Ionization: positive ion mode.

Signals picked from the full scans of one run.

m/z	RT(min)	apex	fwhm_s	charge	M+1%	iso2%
881.407	14.58	3.5e1	13	-	-	-
256.260	14.59	1.1e2	15	-	-	-
826.527	14.59	4.8e1	7	-	-	-
602.424	14.60	6.7e1	12	-	-	-
656.423	14.60	4.6e1	6	-	-	-
513.231	14.60	3.6e1	11	-	-	-
139.985	14.60	3.4e1	2	-	-	-
650.412	14.60	3.3e1	7	-	-	-
796.513	14.60	1.3e2	13	-	-	-
803.485	14.60	5.8e1	3	-	-	-
418.698	14.60	5.1e1	8	-	-	-
840.540	14.60	3.8e1	9	-	-	-
671.268	14.60	3.7e1	3	-	-	-
317.205	14.60	3.6e1	10	-	-	-
825.533	14.61	3.6e1	5	-	-	-
557.398	14.61	3.6e1	6	-	-	-
618.417	14.62	1.3e2	14	-	-	-
501.352	14.62	8.2e1	11	1	40	-
627.452	14.62	6.0e1	6	-	-	-
517.347	14.62	5.0e1	13	-	-	-
810.512	14.62	3.8e1	9	-	-	-
649.408	14.63	5.6e1	3	1	56	-
827.505	14.63	3.8e1	4	-	-	-
315.192	14.63	3.2e1	5	-	-	-
818.462	14.64	1.0e2	11	-	-	-
643.445	14.65	6.6e1	16	-	-	-
814.507	14.65	6.4e1	4	-	-	-
875.499	14.65	4.7e1	8	1	58	-
497.304	14.66	9.1e1	13	-	-	-
635.403	14.66	4.9e1	6	-	-	-
335.250	14.66	4.2e1	11	-	-	-
645.404	14.66	4.1e1	12	-	-	-
781.541	14.66	3.7e1	14	-	-	-
656.269	14.66	3.3e1	7	-	-	-
643.451	14.66	7.1e1	7	-	-	-
703.438	14.66	6.7e1	12	-	-	-
673.441	14.66	5.6e1	8	-	-	-
672.411	14.66	5.4e1	10	-	-	-
383.255	14.66	4.7e1	11	-	-	-
657.438	14.66	4.1e1	12	-	-	-
435.275	14.66	3.9e1	6	-	-	-
639.406	14.66	3.3e1	9	-	-	-
761.455	14.67	8.6e1	5	-	-	-
816.428	14.67	4.6e1	6	-	-	-
628.282	14.67	4.3e1	5	-	-	-
644.446	14.67	3.8e1	10	-	-	-
326.229	14.67	3.6e1	13	-	-	-
278.246	14.68	1.2e2	13	-	-	-
389.177	14.68	1.1e2	11	2	39	-
745.432	14.68	1.0e2	3	-	-	-
626.271	14.68	7.5e1	7	-	-	-
631.388	14.68	4.5e1	7	-	-	-
632.395	14.68	4.2e1	10	-	-	-
640.289	14.68	3.9e1	6	-	-	-
721.443	14.69	1.1e2	11	1	48	-
704.440	14.69	4.4e1	12	-	-	-
561.400	14.69	4.3e1	6	-	-	-
923.296	14.69	3.8e1	7	-	-	-
760.431	14.70	7.7e1	11	-	-	-
766.503	14.70	7.3e1	11	-	-	-
989.536	14.70	6.4e1	13	1	60	-
727.449	14.70	4.9e1	6	-	-	-
515.338	14.70	4.4e1	6	-	-	-
783.480	14.70	3.9e1	18	-	-	-
712.439	14.70	3.7e1	7	-	-	-
487.336	14.71	7.2e1	11	1	44	-
543.396	14.71	6.1e1	5	-	-	-
803.475	14.71	5.9e1	5	-	-	-
816.414	14.71	5.5e1	5	-	-	-
640.279	14.71	4.2e1	4	-	-	-
498.302	14.71	3.6e1	7	-	-	-
738.473	14.71	1.3e2	12	-	-	-
627.272	14.71	8.7e1	11	1	49	-
808.507	14.71	6.2e1	10	-	-	-
821.494	14.71	4.4e1	6	-	-	-
238.178	14.71	4.3e1	6	-	-	-
138.979	14.71	3.5e1	3	-	-	-
512.234	14.71	3.4e1	9	-	-	-
623.270	14.71	3.4e1	7	-	-	-
752.487	14.72	1.0e2	16	-	-	-
822.520	14.72	7.5e1	11	-	-	-
820.469	14.72	4.9e1	4	-	-	-
656.283	14.72	4.5e1	6	-	-	-
823.535	14.72	4.4e1	3	-	-	-
767.495	14.72	3.5e1	11	-	-	-
560.395	14.73	1.3e2	11	-	-	-
795.493	14.73	7.5e1	6	-	-	-
671.276	14.73	5.8e1	6	-	-	-
803.493	14.73	5.6e1	3	-	-	-
328.249	14.73	5.4e1	5	-	-	-
767.507	14.73	4.5e1	7	-	-	-
310.236	14.74	1.2e2	13	-	-	-
739.471	14.74	6.6e1	10	-	-	-
390.178	14.74	5.4e1	12	-	-	-
515.346	14.74	4.3e1	11	-	-	-
677.362	14.74	4.1e1	6	-	-	-
328.243	14.75	5.3e1	4	-	-	-
717.376	14.75	5.0e1	3	-	-	-
835.430	14.75	4.4e1	5	-	-	-
335.258	14.75	4.2e1	7	-	-	-
688.297	14.75	4.1e1	6	-	-	-
733.369	14.75	3.9e1	5	-	-	-
834.416	14.75	3.5e1	9	-	-	-
261.946	14.75	3.3e1	5	-	-	-
739.486	14.76	5.6e1	5	-	-	-
797.522	14.76	3.5e1	4	-	-	-
512.226	14.77	3.3e1	4	-	-	-
741.444	14.77	3.3e1	9	-	-	-
687.289	14.77	1.0e2	11	-	-	-
417.189	14.77	7.2e1	13	-	-	-
654.288	14.77	6.4e1	8	-	-	-
659.290	14.77	5.7e1	10	-	-	-
828.526	14.77	4.9e1	8	-	-	-
543.385	14.77	4.7e1	3	-	-	-
658.283	14.77	4.5e1	4	-	-	-
503.350	14.77	4.2e1	4	-	-	-
821.485	14.77	4.2e1	7	-	-	-
773.394	14.77	3.5e1	4	-	-	-
294.243	14.77	3.4e1	5	-	-	-
533.366	14.77	3.2e1	3	-	-	-
641.287	14.78	3.9e1	7	-	-	-
660.307	14.78	3.7e1	4	-	-	-
311.238	14.78	3.5e1	3	-	-	-
814.518	14.79	8.5e1	14	-	-	-
722.442	14.79	3.7e1	3	-	-	-
665.400	14.79	3.3e1	7	-	-	-
819.472	14.80	1.2e2	15	-	-	-
795.503	14.80	7.7e1	12	-	-	-
808.499	14.80	4.5e1	5	-	-	-
177.053	14.81	8.0e1	16	-	-	-
703.288	14.81	5.9e1	11	-	-	-
686.279	14.81	5.6e1	6	-	-	-
649.409	14.81	4.9e1	9	-	-	-
835.452	14.82	4.6e1	6	-	-	-
732.554	14.82	3.7e1	6	-	-	-
655.284	14.82	8.6e1	13	-	-	-
634.403	14.82	6.7e1	9	-	-	-
820.482	14.82	6.2e1	17	-	-	-
657.281	14.82	5.0e1	13	-	-	-
965.538	14.82	4.2e1	10	-	-	-
139.988	14.82	3.7e1	7	-	-	-
270.275	14.83	1.1e2	6	-	-	-
243.880	14.83	8.1e1	8	-	-	-
685.282	14.83	7.4e1	6	-	-	-
383.252	14.83	5.2e1	12	-	-	-
658.290	14.83	4.8e1	7	-	-	-
691.293	14.83	3.5e1	9	-	-	-
184.981	14.84	5.3e1	6	-	-	-
315.189	14.84	3.2e1	7	-	-	-
715.190	14.85	4.7e1	3	-	-	-
317.206	14.85	4.6e1	10	-	-	-
315.196	14.85	3.4e1	8	-	-	-
381.234	14.86	5.8e1	7	-	-	-
712.446	14.86	4.7e1	8	-	-	-
762.465	14.86	4.5e1	3	-	-	-
654.273	14.86	4.4e1	3	-	-	-
382.235	14.86	3.4e1	5	-	-	-
243.882	14.87	1.1e2	32	-	-	-
671.277	14.87	7.3e1	7	1	47	-
736.480	14.88	4.1e1	4	-	-	-
382.244	14.88	3.8e1	6	-	-	-
245.879	14.88	6.0e1	4	-	-	-
639.274	14.89	1.0e2	27	-	-	-
672.416	14.90	5.6e1	5	-	-	-
651.405	14.90	4.8e1	5	-	-	-
831.485	14.90	4.2e1	7	-	-	-
145.957	14.90	3.3e1	3	-	-	-
830.499	14.91	8.4e1	7	-	-	-
752.479	14.91	7.1e1	8	-	-	-
861.476	14.92	8.4e1	6	1	53	-
608.268	14.92	6.6e1	4	-	-	-
138.979	14.92	5.8e1	10	-	-	-
748.462	14.92	4.9e1	5	-	-	-
354.329	14.92	3.7e1	6	-	-	-
863.455	14.92	3.6e1	4	-	-	-
781.523	14.92	3.2e1	5	-	-	-
785.466	14.93	8.1e1	8	-	-	-
138.977	14.93	6.5e1	8	-	-	-
609.264	14.93	1.3e2	11	-	-	-
800.454	14.93	6.7e1	5	-	-	-
805.497	14.93	4.6e1	6	-	-	-
515.353	14.93	4.5e1	2	-	-	-
973.515	14.93	4.1e1	6	-	-	-
505.232	14.94	1.3e2	6	2	44	-
1008.530	14.94	1.2e2	7	1	66	-
489.348	14.94	1.0e2	17	-	-	-
513.241	14.94	9.9e1	6	-	-	-
789.505	14.94	9.9e1	4	1	57	-
753.490	14.94	8.1e1	13	1	59	-
920.458	14.94	5.1e1	2	-	-	-
960.539	14.94	5.0e1	3	-	-	-
965.514	14.94	4.8e1	4	-	-	-
629.475	14.94	4.3e1	12	-	-	-
925.470	14.94	4.3e1	5	-	-	-
835.450	14.94	3.3e1	4	-	-	-
677.190	14.95	1.2e2	5	-	-	-
673.423	14.95	1.1e2	4	-	-	-
951.558	14.95	9.7e1	9	1	61	-
625.280	14.95	8.5e1	7	-	-	-
514.241	14.95	8.0e1	4	2	47	-
335.254	14.95	6.8e1	15	-	-	-
177.050	14.95	6.4e1	6	-	-	-
679.202	14.95	5.9e1	4	-	-	-
607.298	14.95	5.6e1	7	-	-	-
623.558	14.95	5.2e1	6	-	-	-
464.204	14.95	4.5e1	4	-	-	-
658.277	14.95	3.2e1	3	-	-	-
933.547	14.96	1.2e2	9	1	56	-
691.434	14.96	1.1e2	5	1	47	-
679.182	14.96	5.9e1	4	1	57	-
674.268	14.96	3.3e1	5	-	-	-
721.263	14.97	8.9e1	3	-	-	-
659.235	14.97	8.3e1	5	1	57	-
994.567	14.97	7.4e1	11	-	-	-
610.274	14.97	6.3e1	6	-	-	-
640.276	14.98	9.1e1	17	-	-	-
659.232	14.98	7.7e1	11	-	-	-
717.263	14.98	6.5e1	12	-	-	-
1010.530	14.98	4.2e1	6	-	-	-
1280.488	14.98	3.2e1	5	-	-	-
699.264	14.99	1.2e2	11	-	-	-
673.279	14.99	9.6e1	7	-	-	-
715.250	14.99	7.8e1	5	-	-	-
1591.834	14.99	6.3e1	5	-	-	-
1291.530	14.99	4.7e1	7	-	-	-
1272.510	14.99	3.3e1	8	-	-	-
701.258	14.99	1.1e2	12	1	52	-
885.453	14.99	8.8e1	5	-	-	-
681.257	14.99	7.1e1	9	-	-	-
894.476	14.99	6.3e1	11	-	-	-
720.263	14.99	6.1e1	5	-	-	-
742.276	14.99	6.1e1	3	-	-	-
691.263	14.99	5.5e1	7	-	-	-
1289.509	14.99	4.8e1	5	-	-	-
1307.522	14.99	4.2e1	8	-	-	-
419.200	14.99	3.7e1	9	-	-	-
515.363	15.00	6.5e1	7	1	34	-
542.386	15.00	6.0e1	6	-	-	-
744.279	15.00	4.1e1	9	-	-	-
1279.490	15.00	3.9e1	5	-	-	-
676.270	15.00	3.8e1	4	-	-	-
1862.791	15.01	1.1e2	8	1	76	-
1273.514	15.01	9.2e1	10	1	69	-
1255.512	15.01	8.5e1	10	1	112	-
697.259	15.01	5.2e1	10	-	-	-
711.295	15.01	5.1e1	4	-	-	-
906.476	15.01	4.8e1	5	-	-	-
722.278	15.01	4.7e1	7	-	-	-
693.272	15.01	4.3e1	7	-	-	-
692.453	15.01	3.9e1	5	-	-	-
144.979	15.01	3.8e1	5	-	-	-
770.479	15.01	3.6e1	9	-	-	-
1309.513	15.01	3.5e1	4	-	-	-
990.528	15.01	3.5e1	5	-	-	-
935.554	15.01	3.2e1	5	-	-	-
719.257	15.02	1.2e2	12	-	-	-
715.260	15.02	7.8e1	4	-	-	-
866.557	15.02	7.1e1	9	-	-	-
700.268	15.02	6.0e1	4	-	-	-
547.390	15.02	5.8e1	13	-	-	-
668.251	15.02	5.6e1	5	-	-	-
881.568	15.02	5.5e1	3	-	-	-
813.537	15.02	4.4e1	4	-	-	-
727.165	15.02	4.3e1	5	-	-	-
738.480	15.02	3.8e1	3	-	-	-
726.275	15.03	1.2e2	10	1	58	-
519.362	15.03	1.2e2	8	1	37	-
798.938	15.03	9.7e1	8	-	-	-
410.190	15.03	8.8e1	10	2	49	-
664.410	15.03	7.7e1	3	1	51	-
886.436	15.03	6.9e1	3	-	-	-
789.935	15.03	6.8e1	8	-	-	-
269.171	15.03	5.8e1	7	-	-	-
605.361	15.03	5.0e1	6	-	-	-
1244.032	15.03	4.7e1	4	-	-	-
684.266	15.03	4.6e1	9	-	-	-
1000.614	15.03	4.6e1	7	1	67	-
784.487	15.03	4.5e1	4	-	-	-
894.979	15.03	4.2e1	11	-	-	-
718.273	15.03	4.1e1	7	-	-	-
712.289	15.03	3.9e1	7	-	-	-
749.904	15.03	3.8e1	6	-	-	-
1349.434	15.03	3.7e1	5	-	-	-
488.342	15.03	3.3e1	6	-	-	-
622.984	15.04	1.3e2	6	-	-	-
531.369	15.04	1.3e2	9	-	-	-
651.247	15.04	1.3e2	10	-	-	-
646.405	15.04	1.2e2	9	-	-	-
1861.771	15.04	8.7e1	9	-	-	-
737.291	15.04	7.3e1	4	-	-	-
893.485	15.04	6.5e1	12	-	-	-
1014.631	15.04	6.5e1	8	1	62	-
418.196	15.04	5.9e1	9	2	38	-
821.479	15.04	5.9e1	4	-	-	-
884.482	15.04	5.8e1	9	2	75	-
349.233	15.04	5.4e1	6	-	-	-
308.229	15.04	4.2e1	7	-	-	-
569.417	15.04	3.8e1	7	-	-	-
828.534	15.04	3.6e1	5	-	-	-
543.371	15.04	6.8e1	5	-	-	-
101.507	15.04	5.7e1	45	-	-	-
1000.601	15.04	5.7e1	5	-	-	-
867.541	15.04	5.1e1	5	-	-	-
571.407	15.04	4.7e1	3	-	-	-
413.211	15.04	4.4e1	8	-	-	-
738.491	15.04	4.2e1	7	-	-	-
517.353	15.04	3.6e1	5	-	-	-
723.293	15.04	3.6e1	4	-	-	-
879.550	15.05	1.3e2	9	-	-	-
905.483	15.05	8.6e1	13	-	-	-
683.265	15.05	7.5e1	11	-	-	-
858.514	15.05	5.6e1	8	-	-	-
628.483	15.05	5.6e1	6	-	-	-
885.976	15.05	5.4e1	9	-	-	-
743.265	15.05	5.0e1	6	-	-	-
906.498	15.05	4.1e1	9	-	-	-
1010.550	15.05	3.8e1	3	-	-	-
789.467	15.06	1.2e2	3	-	-	-
885.437	15.06	1.2e2	4	-	-	-
894.490	15.06	6.5e1	4	-	-	-
754.482	15.06	4.6e1	2	-	-	-
878.546	15.06	4.0e1	5	-	-	-
880.561	15.07	1.3e2	7	-	-	-
822.525	15.07	1.2e2	9	1	68	-
715.400	15.07	1.1e2	9	-	-	-
804.486	15.07	9.7e1	8	-	-	-
487.336	15.07	8.7e1	9	-	-	-
815.426	15.07	6.6e1	4	-	-	-
633.404	15.07	5.3e1	5	-	-	-
750.404	15.07	3.8e1	8	-	-	-
557.378	15.07	3.5e1	3	-	-	-
721.272	15.08	9.5e1	8	-	-	-
469.274	15.08	9.4e1	10	-	-	-
705.275	15.08	9.4e1	5	-	-	-
887.400	15.08	8.6e1	7	-	-	-
799.943	15.08	6.5e1	7	1	58	-
1179.677	15.08	4.9e1	6	1	96	-
647.407	15.08	4.2e1	7	-	-	-
1243.053	15.08	3.9e1	4	-	-	-
665.255	15.08	3.6e1	7	-	-	-
790.940	15.09	8.1e1	5	-	-	-
1383.754	15.09	8.0e1	5	1	79	44
598.410	15.09	8.0e1	10	-	-	-
726.462	15.09	6.7e1	7	-	-	-
1289.528	15.09	4.4e1	3	-	-	-
1271.499	15.09	3.8e1	4	-	-	-
861.498	15.09	3.6e1	4	-	-	-
555.365	15.09	3.6e1	8	-	-	-
756.514	15.09	3.6e1	9	-	-	-
410.689	15.09	3.2e1	4	-	-	-
100.011	15.09	7.3e1	46	-	-	-
143.961	15.09	6.2e1	3	-	-	-
461.320	15.09	5.3e1	11	-	-	-
101.009	15.09	5.1e1	34	-	-	-
692.272	15.09	4.4e1	6	-	-	-
698.262	15.09	4.4e1	7	-	-	-
863.548	15.10	1.1e2	8	1	61	-
885.474	15.10	8.2e1	6	-	-	-
565.422	15.10	7.9e1	8	-	-	-
667.238	15.10	6.2e1	4	-	-	-
177.053	15.10	5.6e1	6	-	-	-
895.487	15.10	4.1e1	3	-	-	-
559.388	15.10	3.9e1	4	-	-	-
270.274	15.10	3.8e1	5	-	-	-
605.369	15.10	3.6e1	3	-	-	-
1291.501	15.10	3.4e1	3	-	-	-
850.539	15.11	4.5e1	8	-	-	-
693.419	15.11	3.9e1	5	-	-	-
852.550	15.11	3.9e1	6	-	-	-
623.561	15.11	3.7e1	5	2	96	-
886.470	15.12	8.7e1	4	-	-	-
775.418	15.12	8.1e1	5	-	-	-
643.448	15.12	5.7e1	12	-	-	-
677.183	15.12	5.2e1	4	-	-	-
622.522	15.12	4.8e1	4	-	-	-
631.395	15.12	4.7e1	12	-	-	-
994.549	15.12	4.6e1	3	-	-	-
660.238	15.12	4.1e1	5	-	-	-
960.549	15.12	3.6e1	4	-	-	-
679.186	15.12	3.5e1	5	-	-	-
755.491	15.13	1.1e2	7	-	-	-
657.274	15.13	8.7e1	14	-	-	-
496.236	15.13	8.0e1	7	2	55	-
864.560	15.13	7.1e1	5	-	-	-
677.196	15.13	5.7e1	8	-	-	-
865.416	15.13	5.3e1	6	-	-	-
935.571	15.13	4.8e1	8	-	-	-
878.530	15.13	4.8e1	5	-	-	-
877.515	15.13	4.7e1	3	-	-	-
627.279	15.13	4.0e1	5	-	-	-
626.283	15.13	3.3e1	7	-	-	-
673.427	15.14	1.0e2	11	1	69	-
791.945	15.14	7.3e1	6	1	59	-
618.420	15.14	5.8e1	21	-	-	-
984.577	15.14	5.3e1	6	1	62	-
184.986	15.14	4.8e1	5	-	-	-
886.987	15.14	4.8e1	7	-	-	-
273.255	15.14	4.7e1	6	-	-	-
499.339	15.14	4.6e1	7	-	-	-
634.424	15.14	4.3e1	3	-	-	-
